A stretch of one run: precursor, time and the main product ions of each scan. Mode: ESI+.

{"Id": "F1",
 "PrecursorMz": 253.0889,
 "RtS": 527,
 "MZ": [59.0635, 88.9379, 114.9524, 116.9683, 134.9781, 152.9893, 195.0365, 253.0915],
 "intensity": [407, 28, 21, 702, 60, 26, 1000, 110]}

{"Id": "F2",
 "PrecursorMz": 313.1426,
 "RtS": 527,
 "MZ": [59.0642, 65.0427, 91.0556, 121.0280, 149.0233, 205.0883, 239.0658, 269.0269, 313.1431],
 "intensity": [51, 29, 796, 29, 1000, 215, 62, 132, 354]}

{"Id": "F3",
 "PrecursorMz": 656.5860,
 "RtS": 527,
 "MZ": [309.0447, 383.3159, 411.3444, 439.3743, 467.4132, 495.4426, 523.4717, 591.3526, 621.5687, 656.5781],
 "intensity": [53, 298, 316, 627, 133, 176, 239, 100, 46, 1000]}

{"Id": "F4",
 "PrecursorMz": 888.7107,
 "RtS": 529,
 "MZ": [59.0635, 195.0345, 253.0881, 694.6573, 694.6860, 829.5786, 830.6720, 830.7042, 844.5993, 853.6995],
 "intensity": [61, 298, 1000, 43, 140, 49, 44, 122, 57, 73]}

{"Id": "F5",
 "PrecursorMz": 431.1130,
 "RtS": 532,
 "MZ": [116.9680, 134.9782, 195.0359, 237.0827, 431.1093],
 "intensity": [177, 39, 735, 1000, 88]}

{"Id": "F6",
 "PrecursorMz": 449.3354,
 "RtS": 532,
 "MZ": [59.0625, 116.9689, 195.0358, 197.0386, 254.0942, 255.0907, 304.9392, 391.0675, 431.0267, 449.3331],
 "intensity": [925, 44, 248, 58, 109, 131, 24, 81, 170, 1000]}

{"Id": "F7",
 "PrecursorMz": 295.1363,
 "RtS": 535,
 "MZ": [116.9677, 134.9784, 152.9878, 195.0353, 237.0827],
 "intensity": [447, 49, 24, 860, 1000]}

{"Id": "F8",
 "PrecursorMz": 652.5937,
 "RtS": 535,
 "MZ": [264.2679, 265.2716, 266.2746, 282.2778, 283.2816, 604.6273, 616.6259, 632.6279, 634.6386, 652.5894],
 "intensity": [161, 214, 80, 21, 33, 24, 114, 28, 1000, 45]}

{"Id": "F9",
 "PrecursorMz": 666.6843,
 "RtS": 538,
 "MZ": [59.0628, 281.2519, 369.3527, 608.6302, 631.5585, 631.5823, 648.6416, 649.5140, 664.5381, 666.6851],
 "intensity": [144, 10, 103, 23, 11, 7, 52, 6, 10, 1000]}

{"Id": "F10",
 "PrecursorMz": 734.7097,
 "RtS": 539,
 "MZ": [59.0625, 184.0721, 369.3542, 617.6458, 635.6534, 658.6607, 669.3346, 674.6210, 732.3591, 734.7099],
 "intensity": [89, 102, 21, 23, 96, 25, 24, 33, 28, 1000]}

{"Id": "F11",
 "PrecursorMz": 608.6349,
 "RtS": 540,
 "MZ": [268.2983, 286.3111, 340.3578, 590.6202, 608.6326],
 "intensity": [278, 47, 85, 336, 1000]}

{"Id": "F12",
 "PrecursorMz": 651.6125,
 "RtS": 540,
 "MZ": [252.2688, 253.2710, 264.2685, 265.2721, 282.2789, 283.2826, 603.6215, 615.6250, 633.6347],
 "intensity": [37, 28, 360, 292, 64, 51, 50, 173, 1000]}

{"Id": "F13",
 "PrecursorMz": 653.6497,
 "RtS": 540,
 "MZ": [253.2692, 264.2673, 265.2712, 266.2732, 267.2758, 283.2851, 617.6335, 633.6356, 635.6401, 653.6533],
 "intensity": [24, 136, 208, 116, 34, 24, 56, 50, 1000, 260]}

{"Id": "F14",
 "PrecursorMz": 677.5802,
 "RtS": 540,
 "MZ": [59.0626, 264.2668, 265.2739, 290.2786, 292.3035, 293.3006, 579.5351, 641.6447, 659.6522, 677.5833],
 "intensity": [106, 89, 72, 77, 131, 115, 150, 97, 1000, 432]}

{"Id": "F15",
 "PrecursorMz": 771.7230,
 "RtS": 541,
 "MZ": [122.0795, 184.0699, 264.2672, 614.6277, 632.6242, 632.6498, 650.6204, 650.6383, 754.6419, 771.7205],
 "intensity": [247, 70, 239, 91, 1000, 80, 72, 320, 60, 384]}

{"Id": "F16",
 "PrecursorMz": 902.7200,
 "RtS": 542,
 "MZ": [59.0625, 195.0359, 253.0887, 603.5405, 708.6937, 719.6317, 843.6199, 844.6682, 902.7070],
 "intensity": [39, 128, 486, 21, 87, 15, 91, 25, 1000]}

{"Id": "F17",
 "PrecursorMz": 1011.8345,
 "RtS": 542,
 "MZ": [282.2734, 308.2960, 310.3085, 587.5055, 587.5424, 589.5510, 615.5610, 726.5342, 994.7726, 994.8188],
 "intensity": [92, 148, 540, 81, 335, 77, 118, 167, 190, 1000]}

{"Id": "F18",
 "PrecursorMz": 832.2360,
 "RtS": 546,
 "MZ": [184.0726, 221.0849, 281.0518, 341.0174, 355.0689, 415.0366, 429.0869, 503.1052, 577.1288, 832.2363],
 "intensity": [18, 39, 65, 25, 198, 22, 37, 42, 15, 1000]}

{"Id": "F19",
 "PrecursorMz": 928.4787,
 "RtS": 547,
 "MZ": [59.0628, 577.5101, 629.4669, 843.4152, 863.5836, 869.6358, 870.4233, 893.7023, 901.4669, 928.4763],
 "intensity": [38, 9, 8, 22, 12, 43, 45, 8, 137, 1000]}

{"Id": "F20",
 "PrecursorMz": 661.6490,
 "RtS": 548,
 "MZ": [346.3359, 360.3510, 626.6108, 644.6252, 661.6502],
 "intensity": [74, 89, 1000, 20, 129]}

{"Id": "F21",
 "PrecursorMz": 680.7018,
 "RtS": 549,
 "MZ": [59.0621, 369.3498, 495.2674, 551.3237, 607.3855, 620.5107, 645.5580, 662.6641, 663.4504, 680.7001],
 "intensity": [135, 129, 58, 58, 71, 138, 46, 43, 276, 1000]}

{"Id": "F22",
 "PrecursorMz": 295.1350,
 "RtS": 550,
 "MZ": [116.9682, 134.9781, 195.0349, 237.0831],
 "intensity": [444, 54, 810, 1000]}

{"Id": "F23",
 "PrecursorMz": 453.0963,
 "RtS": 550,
 "MZ": [195.0374, 217.0199, 259.0650, 392.9100, 416.9123, 453.0930],
 "intensity": [25, 387, 1000, 84, 37, 539]}

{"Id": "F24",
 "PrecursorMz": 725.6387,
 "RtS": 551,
 "MZ": [59.0629, 195.0386, 203.1758, 542.4958, 621.0520, 664.6722, 666.4697, 666.4924, 708.6490, 725.6369],
 "intensity": [184, 13, 9, 21, 11, 16, 65, 14, 12, 1000]}

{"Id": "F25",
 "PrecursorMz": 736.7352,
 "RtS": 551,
 "MZ": [59.0626, 178.9995, 431.2814, 660.6758, 701.5323, 701.5742, 719.4962, 719.5712, 719.5914, 736.7253],
 "intensity": [98, 58, 137, 59, 48, 293, 92, 51, 63, 1000]}

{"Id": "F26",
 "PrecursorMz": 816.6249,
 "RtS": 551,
 "MZ": [184.0729, 185.0739, 195.0355, 639.5329, 675.6653, 758.5631, 781.7087, 798.6881],
 "intensity": [1000, 148, 186, 34, 73, 589, 78, 85]}

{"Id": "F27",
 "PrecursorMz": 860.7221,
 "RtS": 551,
 "MZ": [195.0364, 549.4792, 561.4489, 563.4728, 573.4906, 575.4986, 587.4605, 589.4797, 843.7040, 860.7258],
 "intensity": [124, 145, 94, 123, 90, 74, 255, 111, 398, 1000]}

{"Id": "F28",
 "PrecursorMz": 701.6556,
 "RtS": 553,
 "MZ": [59.0627, 184.0672, 370.3336, 370.3599, 372.3632, 581.5447, 603.5178, 641.4774, 641.5043, 701.6552],
 "intensity": [60, 35, 20, 17, 25, 43, 121, 38, 24, 1000]}

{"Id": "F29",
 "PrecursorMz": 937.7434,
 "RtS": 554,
 "MZ": [415.3583, 549.3950, 827.6934, 845.7072, 861.6685, 879.6837, 879.7200, 902.7386, 920.7528, 937.7446],
 "intensity": [27, 36, 118, 115, 58, 40, 25, 28, 66, 1000]}

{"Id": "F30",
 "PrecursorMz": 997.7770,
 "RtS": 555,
 "MZ": [59.0628, 429.3704, 430.3809, 445.3668, 446.3775, 488.4355, 503.4195, 504.4216, 937.5732, 997.7771],
 "intensity": [16, 704, 174, 259, 24, 76, 19, 39, 24, 1000]}

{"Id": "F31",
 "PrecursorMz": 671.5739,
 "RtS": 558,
 "MZ": [147.1195, 149.1311, 161.1315, 193.2008, 257.2318, 303.2343, 367.3398, 369.3513, 636.6020, 671.5689],
 "intensity": [47, 29, 63, 29, 58, 87, 101, 1000, 258, 646]}

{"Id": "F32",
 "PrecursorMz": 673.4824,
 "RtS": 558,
 "MZ": [358.3410, 369.3448, 638.6108],
 "intensity": [157, 27, 1000]}

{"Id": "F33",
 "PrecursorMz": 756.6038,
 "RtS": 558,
 "MZ": [100.1120, 337.2405, 355.2527, 397.2950, 416.3098, 636.5389, 696.5840, 697.5878, 714.5911, 756.6074],
 "intensity": [8, 215, 37, 24, 12, 15, 411, 9, 16, 1000]}

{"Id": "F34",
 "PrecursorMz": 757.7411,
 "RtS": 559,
 "MZ": [83.0875, 100.1129, 337.2425, 338.2448, 355.2558, 356.2577, 637.5331, 696.5773, 697.5877, 757.7407],
 "intensity": [17, 282, 81, 55, 17, 16, 15, 28, 216, 1000]}

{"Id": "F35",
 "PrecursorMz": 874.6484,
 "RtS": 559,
 "MZ": [217.0180, 575.5008, 577.5173, 601.5168, 680.6199, 874.6451],
 "intensity": [521, 24, 25, 25, 1000, 751]}

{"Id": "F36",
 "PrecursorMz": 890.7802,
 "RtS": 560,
 "MZ": [573.4865, 577.5164, 590.4861, 591.4883, 592.5004, 593.5038, 599.4969, 601.5168, 855.7410, 890.7739],
 "intensity": [180, 224, 77, 121, 71, 72, 279, 100, 1000, 871]}

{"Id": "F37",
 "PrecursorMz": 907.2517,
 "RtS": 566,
 "MZ": [221.0837, 281.0495, 341.0199, 342.0204, 355.0701, 356.0678, 429.0882, 430.0897, 504.1078, 907.2523],
 "intensity": [26, 32, 22, 16, 78, 49, 88, 76, 18, 1000]}

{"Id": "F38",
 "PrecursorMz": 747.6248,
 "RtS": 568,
 "MZ": [59.0627, 184.0726, 369.3545, 426.4061, 650.6601, 687.5566, 689.4601, 712.6529, 730.6003, 747.6300],
 "intensity": [63, 34, 9, 9, 9, 35, 7, 13, 10, 1000]}

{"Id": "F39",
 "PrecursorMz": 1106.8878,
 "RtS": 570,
 "MZ": [369.3517, 403.2492, 421.2552, 445.3672, 618.4199, 703.5143, 1071.8491, 1071.8870, 1089.8613, 1106.8898],
 "intensity": [315, 22, 22, 21, 17, 302, 28, 15, 15, 1000]}

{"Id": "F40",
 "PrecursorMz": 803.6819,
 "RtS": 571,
 "MZ": [59.0625, 184.0752, 522.5219, 523.5251, 743.4467, 743.4692, 785.7475, 785.7794, 786.7285, 803.6860],
 "intensity": [65, 42, 72, 135, 19, 20, 46, 37, 56, 1000]}

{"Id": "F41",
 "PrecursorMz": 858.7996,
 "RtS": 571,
 "MZ": [59.0631, 184.0731, 195.0349, 547.4704, 549.4857, 573.4856, 575.5019, 587.4655, 841.6896, 858.7943],
 "intensity": [54, 143, 113, 1000, 524, 136, 310, 41, 309, 792]}

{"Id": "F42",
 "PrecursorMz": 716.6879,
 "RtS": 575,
 "MZ": [59.0629, 177.1065, 369.3470, 575.5074, 609.2501, 699.6240, 714.3654, 716.6905],
 "intensity": [199, 8, 15, 29, 15, 42, 16, 1000]}

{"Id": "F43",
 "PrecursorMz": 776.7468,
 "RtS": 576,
 "MZ": [264.2686, 479.4067, 502.5032, 503.4127, 505.4242, 522.5236, 561.4866, 575.5045, 758.7349, 776.7382],
 "intensity": [220, 173, 269, 180, 133, 95, 97, 633, 1000, 570]}

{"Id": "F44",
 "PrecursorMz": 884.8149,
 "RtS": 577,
 "MZ": [573.4849, 575.5002, 587.4621, 597.4834, 599.5018, 601.5155, 611.4634, 613.4774, 849.6932, 867.7029],
 "intensity": [749, 1000, 33, 22, 43, 70, 41, 30, 40, 359]}

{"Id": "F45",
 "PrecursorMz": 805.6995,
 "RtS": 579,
 "MZ": [59.0627, 184.0754, 493.4083, 578.5128, 622.4897, 746.4799, 787.7615, 788.6808, 803.1061, 805.7004],
 "intensity": [111, 8, 7, 11, 14, 13, 37, 6, 8, 1000]}

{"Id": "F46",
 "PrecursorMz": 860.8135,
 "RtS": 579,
 "MZ": [59.0629, 195.0364, 547.4705, 549.4879, 561.4515, 573.4833, 575.4999, 601.5155, 843.7015, 860.8104],
 "intensity": [37, 34, 82, 68, 27, 365, 395, 396, 59, 1000]}

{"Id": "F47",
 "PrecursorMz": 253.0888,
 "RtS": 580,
 "MZ": [59.0634, 88.9372, 114.9525, 116.9681, 134.9787, 152.9899, 195.0365, 253.0923],
 "intensity": [459, 24, 26, 747, 60, 27, 1000, 101]}

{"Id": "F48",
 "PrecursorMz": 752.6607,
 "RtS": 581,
 "MZ": [297.1471, 353.2114, 481.4228, 493.4200, 507.4351, 535.4681, 567.4343, 623.5018, 679.5623, 752.6602],
 "intensity": [118, 118, 132, 116, 128, 89, 115, 404, 228, 1000]}

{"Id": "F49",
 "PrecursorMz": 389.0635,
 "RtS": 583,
 "MZ": [116.9682, 134.9786, 152.9877, 195.0358, 371.0539, 389.0598],
 "intensity": [281, 38, 22, 1000, 197, 68]}

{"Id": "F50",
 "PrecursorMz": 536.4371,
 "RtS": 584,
 "MZ": [119.0836, 157.1086, 173.1352, 183.1107, 281.0450, 415.0301, 444.3795, 503.0964, 519.1389, 536.4304],
 "intensity": [68, 95, 94, 77, 183, 132, 120, 128, 119, 1000]}

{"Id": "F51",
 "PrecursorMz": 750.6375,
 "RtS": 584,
 "MZ": [369.2137, 379.2476, 471.3803, 527.4416, 527.4653, 677.5390, 677.5660, 715.6420, 733.6102, 750.6399],
 "intensity": [83, 55, 149, 224, 61, 192, 84, 73, 315, 1000]}

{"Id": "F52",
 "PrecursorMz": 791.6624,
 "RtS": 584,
 "MZ": [492.4111, 493.4232, 494.4258, 517.4238, 518.4275, 520.4420, 546.4553, 574.4907, 575.5009, 576.5049],
 "intensity": [231, 332, 565, 259, 592, 316, 274, 284, 385, 1000]}

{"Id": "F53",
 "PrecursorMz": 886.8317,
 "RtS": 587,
 "MZ": [573.4832, 575.5010, 577.5170, 589.4775, 599.4984, 601.5167, 603.5325, 613.4814, 869.7192],
 "intensity": [29, 1000, 52, 28, 30, 63, 22, 51, 255]}

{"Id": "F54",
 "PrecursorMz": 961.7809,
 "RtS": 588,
 "MZ": [59.0625, 431.3116, 456.3186, 457.3302, 473.3183, 517.3474, 857.6966, 901.6768, 926.8004, 961.7918],
 "intensity": [38, 62, 28, 143, 27, 30, 27, 31, 37, 1000]}

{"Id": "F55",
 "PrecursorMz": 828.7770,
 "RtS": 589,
 "MZ": [262.2502, 264.2682, 530.5290, 544.5096, 546.5218, 548.5397, 561.4850, 575.4998, 810.7657, 828.7773],
 "intensity": [133, 308, 248, 232, 217, 347, 164, 130, 1000, 613]}

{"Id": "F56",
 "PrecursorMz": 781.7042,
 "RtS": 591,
 "MZ": [59.0637, 495.4342, 524.4801, 536.4719, 598.5392, 721.4923, 722.4825, 722.5504, 746.6136, 781.6965],
 "intensity": [93, 20, 25, 25, 22, 29, 88, 29, 130, 1000]}

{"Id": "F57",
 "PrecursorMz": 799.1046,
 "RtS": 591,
 "MZ": [217.0175, 411.0465, 493.4220, 519.4374, 521.4506, 575.4919, 587.0571, 605.0710, 799.0984],
 "intensity": [618, 1000, 44, 23, 40, 45, 45, 316, 184]}

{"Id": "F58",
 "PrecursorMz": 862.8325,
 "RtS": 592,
 "MZ": [547.4636, 549.4850, 563.4599, 575.4996, 577.5136, 589.4753, 603.5320, 845.7205],
 "intensity": [38, 74, 21, 1000, 148, 35, 256, 46]}

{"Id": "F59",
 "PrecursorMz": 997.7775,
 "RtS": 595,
 "MZ": [195.0350, 196.0369, 429.3711, 430.3784, 445.3653],
 "intensity": [161, 32, 1000, 29, 72]}

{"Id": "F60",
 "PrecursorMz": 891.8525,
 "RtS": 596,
 "MZ": [576.5030, 577.5115, 578.5112, 579.5197, 602.5171, 603.5226, 604.5319, 605.5394, 606.5438, 874.7343],
 "intensity": [428, 681, 799, 482, 395, 1000, 899, 643, 456, 511]}

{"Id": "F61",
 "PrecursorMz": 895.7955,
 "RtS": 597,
 "MZ": [573.4845, 574.4882, 596.4725, 597.4845, 598.4875, 599.4999, 600.5031, 602.5189, 860.7128, 878.7250],
 "intensity": [87, 187, 164, 573, 1000, 457, 840, 121, 117, 902]}

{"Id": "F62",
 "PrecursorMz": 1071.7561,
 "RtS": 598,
 "MZ": [116.9679, 195.0357, 849.6873, 850.7037, 1071.7477],
 "intensity": [49, 969, 26, 28, 1000]}

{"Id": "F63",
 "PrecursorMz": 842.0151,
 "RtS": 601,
 "MZ": [543.4583, 545.4707, 553.5088, 569.4590, 573.4877, 575.5057, 776.5617, 783.5638, 784.5735, 825.7070],
 "intensity": [306, 263, 353, 358, 270, 1000, 627, 600, 263, 404]}

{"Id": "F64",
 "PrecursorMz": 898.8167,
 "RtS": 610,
 "MZ": [575.4986, 576.5037, 577.5076, 598.4880, 599.4948, 600.5038, 601.5081, 602.5189, 603.5219, 881.7459],
 "intensity": [213, 468, 451, 369, 636, 772, 962, 418, 470, 1000]}

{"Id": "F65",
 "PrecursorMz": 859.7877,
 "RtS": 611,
 "MZ": [560.4764, 561.4840, 562.4894, 564.5037, 586.4911, 599.4994, 600.5050, 602.5200, 841.8122, 842.7260],
 "intensity": [215, 546, 1000, 289, 151, 293, 700, 290, 169, 509]}

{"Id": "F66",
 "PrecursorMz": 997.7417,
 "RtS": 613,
 "MZ": [116.9671, 195.0350, 599.4852, 601.5005, 631.4505, 649.5284, 652.5387, 877.7145, 937.7304, 997.7336],
 "intensity": [52, 1000, 36, 27, 37, 30, 38, 57, 97, 786]}

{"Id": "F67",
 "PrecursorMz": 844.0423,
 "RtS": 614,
 "MZ": [184.0698, 544.5477, 547.4662, 549.4825, 561.4855, 564.5749, 571.4721, 587.6019, 599.5004, 827.7076],
 "intensity": [351, 435, 1000, 243, 147, 98, 148, 100, 456, 179]}

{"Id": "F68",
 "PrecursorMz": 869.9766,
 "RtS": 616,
 "MZ": [551.5125, 572.5797, 573.4883, 574.4966, 575.4825, 575.5148, 599.4897, 852.7148, 853.7169, 855.7489],
 "intensity": [269, 274, 1000, 439, 275, 275, 758, 267, 418, 335]}

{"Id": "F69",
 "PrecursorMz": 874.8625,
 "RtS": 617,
 "MZ": [574.4886, 575.4959, 576.5020, 577.5052, 599.5002, 600.5030, 601.5060, 602.5197, 603.5225, 857.7432],
 "intensity": [397, 716, 1000, 990, 306, 805, 901, 286, 344, 854]}

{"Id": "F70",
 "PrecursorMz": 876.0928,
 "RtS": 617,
 "MZ": [575.4949, 576.5023, 577.5074, 578.5105, 600.5037, 601.5070, 602.5117, 603.5223, 604.5245, 858.7482],
 "intensity": [355, 735, 1000, 816, 329, 678, 660, 169, 152, 602]}

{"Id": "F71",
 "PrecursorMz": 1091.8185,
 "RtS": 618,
 "MZ": [195.0373, 237.0833, 1091.8075],
 "intensity": [168, 1000, 178]}

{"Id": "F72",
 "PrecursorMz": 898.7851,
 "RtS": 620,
 "MZ": [339.2890, 575.5002, 597.4846, 599.4979, 601.5132, 603.5286, 625.5155, 863.7441, 881.7519, 898.7773],
 "intensity": [104, 338, 111, 907, 1000, 519, 359, 181, 948, 789]}

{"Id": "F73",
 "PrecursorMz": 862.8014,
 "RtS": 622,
 "MZ": [562.4906, 563.4965, 564.5050, 565.5077, 576.5058, 577.5066, 588.5048, 589.5076, 602.5197, 603.5225],
 "intensity": [663, 1000, 899, 916, 369, 470, 384, 494, 591, 804]}

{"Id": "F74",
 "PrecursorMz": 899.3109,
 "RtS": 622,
 "MZ": [577.5169, 578.5210, 599.5011, 600.5051, 601.5171, 602.5206, 625.5168, 626.5197, 881.7562, 882.7582],
 "intensity": [1000, 572, 715, 437, 677, 408, 374, 263, 282, 404]}

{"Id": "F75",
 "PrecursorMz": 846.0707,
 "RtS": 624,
 "MZ": [369.3519, 547.4691, 548.4670, 549.4883, 551.5040, 573.4857, 575.5046, 577.5119, 601.5060, 601.5269],
 "intensity": [287, 646, 183, 1000, 128, 910, 725, 122, 140, 146]}

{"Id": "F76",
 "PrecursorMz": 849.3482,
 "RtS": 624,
 "MZ": [549.4853, 550.4890, 551.5004, 552.5040, 575.4995, 576.5034, 577.5152, 578.5190, 603.5319, 604.5366],
 "intensity": [594, 467, 560, 435, 1000, 688, 365, 329, 119, 136]}

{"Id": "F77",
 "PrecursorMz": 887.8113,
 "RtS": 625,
 "MZ": [587.4984, 588.5025, 589.5131, 590.5189, 599.5006, 600.5023, 601.5143, 602.5201, 869.8407, 870.7551],
 "intensity": [231, 491, 520, 1000, 234, 479, 197, 394, 433, 502]}

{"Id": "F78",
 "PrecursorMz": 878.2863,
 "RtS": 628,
 "MZ": [576.5039, 577.5094, 578.5152, 579.5229, 580.5270, 602.5210, 603.5248, 604.5283, 605.5338, 860.7676],
 "intensity": [446, 873, 1000, 784, 583, 378, 802, 804, 174, 156]}

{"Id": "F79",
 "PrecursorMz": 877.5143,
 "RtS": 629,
 "MZ": [575.4986, 576.5045, 577.5088, 578.5149, 579.5230, 580.5260, 602.5201, 603.5244, 604.5269, 860.7623],
 "intensity": [158, 539, 967, 1000, 801, 499, 503, 951, 680, 225]}

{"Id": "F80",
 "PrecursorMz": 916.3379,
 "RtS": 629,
 "MZ": [59.0629, 610.8698, 611.8754, 612.8820, 613.8881, 614.8901, 913.3859, 916.3322],
 "intensity": [42, 116, 900, 823, 398, 52, 18, 1000]}

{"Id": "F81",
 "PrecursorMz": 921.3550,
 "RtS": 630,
 "MZ": [611.8762, 612.8847, 613.8898, 614.8923, 615.8954, 616.8977, 617.9026, 921.3503],
 "intensity": [23, 28, 63, 203, 348, 316, 8, 1000]}

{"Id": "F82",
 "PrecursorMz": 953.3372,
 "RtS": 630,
 "MZ": [603.5292, 604.5426, 605.5410, 631.5731, 652.5282, 653.5391, 655.5660, 759.5703, 935.7963, 953.3347],
 "intensity": [90, 252, 300, 101, 182, 107, 169, 88, 145, 1000]}

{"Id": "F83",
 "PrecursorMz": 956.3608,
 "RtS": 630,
 "MZ": [59.0624, 100.1128, 575.5035, 578.5219, 601.5021, 602.5217, 956.3546],
 "intensity": [64, 38, 10, 6, 7, 8, 1000]}

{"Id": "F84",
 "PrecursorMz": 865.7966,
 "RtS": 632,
 "MZ": [564.5032, 565.5071, 566.5134, 577.5110, 578.5139, 579.5234, 591.5218, 592.5271, 605.5365, 865.7895],
 "intensity": [109, 192, 154, 67, 69, 74, 107, 91, 70, 1000]}

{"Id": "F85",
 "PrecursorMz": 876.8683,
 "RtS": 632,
 "MZ": [575.5012, 576.5044, 577.5093, 578.5198, 579.5229, 601.5170, 602.5201, 603.5236, 605.5388, 859.7637],
 "intensity": [326, 828, 999, 779, 818, 276, 845, 1000, 126, 309]}

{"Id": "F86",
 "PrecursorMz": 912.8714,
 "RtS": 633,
 "MZ": [264.2684, 591.5325, 608.8571, 609.8643, 613.5161, 614.6166, 625.5156, 632.6295, 894.8589, 895.7675],
 "intensity": [152, 811, 148, 168, 215, 211, 237, 217, 1000, 245]}

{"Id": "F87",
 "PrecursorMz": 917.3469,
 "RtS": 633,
 "MZ": [611.8768, 612.8825, 613.8895, 614.8912, 917.3400],
 "intensity": [87, 820, 511, 55, 1000]}

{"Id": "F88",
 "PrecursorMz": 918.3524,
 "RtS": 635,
 "MZ": [59.0635, 612.8830, 613.8897, 614.8898, 918.3486],
 "intensity": [83, 89, 869, 99, 1000]}

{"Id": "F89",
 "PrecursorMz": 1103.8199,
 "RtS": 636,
 "MZ": [116.9676, 195.0366, 876.7975, 881.7558, 909.7758, 926.5321, 1043.7045, 1086.6926, 1086.8555, 1103.8132],
 "intensity": [41, 819, 57, 56, 33, 21, 22, 23, 28, 1000]}

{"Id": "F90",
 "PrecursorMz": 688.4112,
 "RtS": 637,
 "MZ": [149.1299, 205.1928, 227.1219, 243.2220, 367.3423, 369.3512, 653.4470, 679.9351],
 "intensity": [26, 20, 64, 33, 27, 1000, 36, 37]}

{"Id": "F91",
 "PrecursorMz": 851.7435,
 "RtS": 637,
 "MZ": [239.2368, 550.4887, 551.5009, 552.5037, 577.5158, 578.5188, 580.5338, 606.5502, 834.7564, 849.0448],
 "intensity": [33, 53, 585, 771, 714, 1000, 30, 30, 49, 33]}

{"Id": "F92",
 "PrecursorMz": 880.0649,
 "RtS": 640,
 "MZ": [577.5154, 578.5209, 579.5247, 580.5274, 581.5383, 603.5325, 604.5367, 605.5406, 606.5437, 862.7797],
 "intensity": [179, 611, 1000, 804, 48, 66, 318, 643, 581, 70]}

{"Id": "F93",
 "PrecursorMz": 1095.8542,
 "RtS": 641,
 "MZ": [116.9676, 195.0368, 237.0827, 907.7768, 1000.7682, 1030.8199, 1030.8470, 1035.7823, 1078.7543, 1095.8663],
 "intensity": [26, 188, 1000, 25, 32, 49, 28, 22, 22, 278]}

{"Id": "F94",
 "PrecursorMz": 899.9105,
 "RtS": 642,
 "MZ": [575.5071, 577.5140, 578.5140, 579.5345, 600.5063, 600.6005, 601.5129, 602.5185, 603.5311, 882.7563],
 "intensity": [197, 1000, 318, 182, 265, 205, 205, 396, 863, 146]}

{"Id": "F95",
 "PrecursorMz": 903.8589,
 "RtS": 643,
 "MZ": [578.5208, 601.5168, 602.5204, 603.5318, 604.5345, 605.5488, 606.5511, 629.5469, 630.5513, 886.7893],
 "intensity": [54, 251, 462, 691, 1000, 225, 424, 44, 103, 177]}

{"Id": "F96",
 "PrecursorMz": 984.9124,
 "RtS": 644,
 "MZ": [100.1129, 577.5125, 603.5280, 604.5294, 981.7314],
 "intensity": [1000, 101, 207, 181, 99]}

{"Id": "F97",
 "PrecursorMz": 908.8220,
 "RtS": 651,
 "MZ": [578.5190, 579.5214, 604.5378, 605.5427, 606.5447, 607.5544, 608.5594, 609.5623, 634.5796, 635.5806],
 "intensity": [101, 138, 135, 483, 787, 1000, 979, 628, 139, 135]}

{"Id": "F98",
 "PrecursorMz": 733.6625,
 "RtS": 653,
 "MZ": [59.0633, 147.1164, 184.0731, 233.2280, 243.2129, 259.2504, 287.2712, 369.3508, 674.5874, 733.6578],
 "intensity": [224, 9, 21, 12, 12, 12, 35, 165, 27, 1000]}

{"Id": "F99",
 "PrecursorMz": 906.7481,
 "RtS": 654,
 "MZ": [577.5173, 578.5219, 579.5244, 603.5334, 604.5363, 605.5418, 606.5511, 607.5549, 632.5666, 633.5748],
 "intensity": [206, 95, 101, 219, 654, 877, 922, 1000, 107, 252]}

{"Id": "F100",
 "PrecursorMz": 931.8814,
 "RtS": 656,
 "MZ": [602.5198, 603.5334, 604.5358, 606.5494, 629.5471, 630.5505, 631.5627, 632.5674, 634.5817, 914.8195],
 "intensity": [117, 278, 517, 171, 172, 360, 499, 1000, 267, 145]}

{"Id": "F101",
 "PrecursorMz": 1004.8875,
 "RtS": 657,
 "MZ": [117.1035, 603.5251, 605.5534, 631.5444, 679.5739, 737.6290, 806.5966, 810.5970, 987.8605, 1004.8754],
 "intensity": [20, 35, 81, 47, 82, 38, 53, 561, 138, 1000]}

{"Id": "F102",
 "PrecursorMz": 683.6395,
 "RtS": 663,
 "MZ": [59.0628, 195.0367, 237.0816, 341.0221, 369.3454, 383.3691, 384.3680, 665.4852, 666.4507, 683.6448],
 "intensity": [684, 50, 40, 48, 43, 54, 59, 37, 73, 1000]}

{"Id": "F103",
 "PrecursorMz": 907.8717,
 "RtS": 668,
 "MZ": [577.5187, 578.5208, 579.5296, 580.5355, 605.5494, 606.5522, 607.5621, 608.5665, 633.5798, 634.5835],
 "intensity": [47, 91, 27, 40, 498, 1000, 302, 578, 64, 170]}

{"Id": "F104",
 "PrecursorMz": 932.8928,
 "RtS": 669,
 "MZ": [575.4978, 577.5147, 603.5312, 605.5459, 631.5627, 633.5790, 635.5938, 659.5916, 661.6104, 915.8317],
 "intensity": [125, 188, 392, 428, 555, 1000, 211, 365, 70, 50]}

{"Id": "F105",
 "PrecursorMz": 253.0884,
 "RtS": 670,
 "MZ": [59.0631, 88.9378, 114.9543, 116.9687, 134.9787, 152.9894, 195.0367, 253.0901],
 "intensity": [374, 22, 22, 630, 51, 22, 1000, 132]}

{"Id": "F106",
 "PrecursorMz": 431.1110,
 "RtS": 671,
 "MZ": [116.9682, 134.9781, 195.0365, 237.0831, 431.1104],
 "intensity": [125, 27, 611, 1000, 109]}

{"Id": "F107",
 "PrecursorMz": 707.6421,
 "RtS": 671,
 "MZ": [59.0626, 369.3472, 647.5770, 647.6219, 648.5417, 707.6373],
 "intensity": [293, 119, 74, 19, 19, 1000]}

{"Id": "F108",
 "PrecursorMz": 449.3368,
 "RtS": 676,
 "MZ": [59.0630, 60.0607, 116.9635, 195.0379, 196.0389, 197.0385, 253.1007, 254.9790, 387.0779, 449.3359],
 "intensity": [850, 28, 30, 174, 49, 28, 73, 36, 60, 1000]}

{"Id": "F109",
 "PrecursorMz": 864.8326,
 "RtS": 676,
 "MZ": [563.5378, 565.5524, 577.5161, 579.5313, 591.5678, 593.5826, 605.5510, 619.5992, 847.8080, 864.8300],
 "intensity": [221, 668, 194, 51, 1000, 61, 56, 24, 141, 805]}

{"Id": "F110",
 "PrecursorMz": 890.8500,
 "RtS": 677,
 "MZ": [575.5003, 589.5522, 591.5655, 593.5823, 603.5302, 617.5829, 619.5985, 645.6152, 873.8221, 890.8389],
 "intensity": [78, 99, 764, 312, 116, 503, 78, 76, 91, 1000]}

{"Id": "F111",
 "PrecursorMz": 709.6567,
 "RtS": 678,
 "MZ": [59.0619, 60.0559, 237.0786, 370.3583, 709.6566],
 "intensity": [276, 30, 44, 56, 1000]}

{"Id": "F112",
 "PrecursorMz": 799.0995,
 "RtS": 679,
 "MZ": [217.0176, 393.0367, 411.0449, 587.0663, 605.0730, 799.1033],
 "intensity": [468, 28, 1000, 36, 319, 227]}

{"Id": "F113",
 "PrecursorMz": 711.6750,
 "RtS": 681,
 "MZ": [59.0625, 591.5724, 711.6683],
 "intensity": [469, 26, 1000]}

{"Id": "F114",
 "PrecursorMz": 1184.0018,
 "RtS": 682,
 "MZ": [429.3722, 430.3778, 445.3669, 503.4191, 1183.9896],
 "intensity": [872, 34, 274, 27, 1000]}

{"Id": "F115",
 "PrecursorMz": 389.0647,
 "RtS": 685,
 "MZ": [116.9679, 134.9780, 195.0356, 371.0533, 389.0654],
 "intensity": [279, 44, 1000, 188, 64]}

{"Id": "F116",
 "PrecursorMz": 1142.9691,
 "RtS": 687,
 "MZ": [429.3713, 445.3662, 1107.9326, 1125.9393, 1142.9727],
 "intensity": [1000, 202, 24, 106, 198]}

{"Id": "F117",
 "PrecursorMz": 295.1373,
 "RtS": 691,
 "MZ": [116.9679, 134.9782, 152.9887, 195.0363, 237.0835, 295.1375],
 "intensity": [540, 65, 22, 968, 1000, 45]}

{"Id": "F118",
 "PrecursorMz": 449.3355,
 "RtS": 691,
 "MZ": [59.0626, 195.0343, 196.0353, 197.0440, 217.0165, 253.0916, 255.0919, 361.0365, 368.3402, 449.3376],
 "intensity": [1000, 134, 45, 68, 31, 33, 52, 45, 35, 920]}

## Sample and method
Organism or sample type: Homo sapiens
Study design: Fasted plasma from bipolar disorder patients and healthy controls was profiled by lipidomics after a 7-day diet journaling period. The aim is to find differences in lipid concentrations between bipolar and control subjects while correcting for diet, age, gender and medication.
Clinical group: bipolar disorder (type I)
Material: fasted plasma
Method: positive mode QTOF
Project: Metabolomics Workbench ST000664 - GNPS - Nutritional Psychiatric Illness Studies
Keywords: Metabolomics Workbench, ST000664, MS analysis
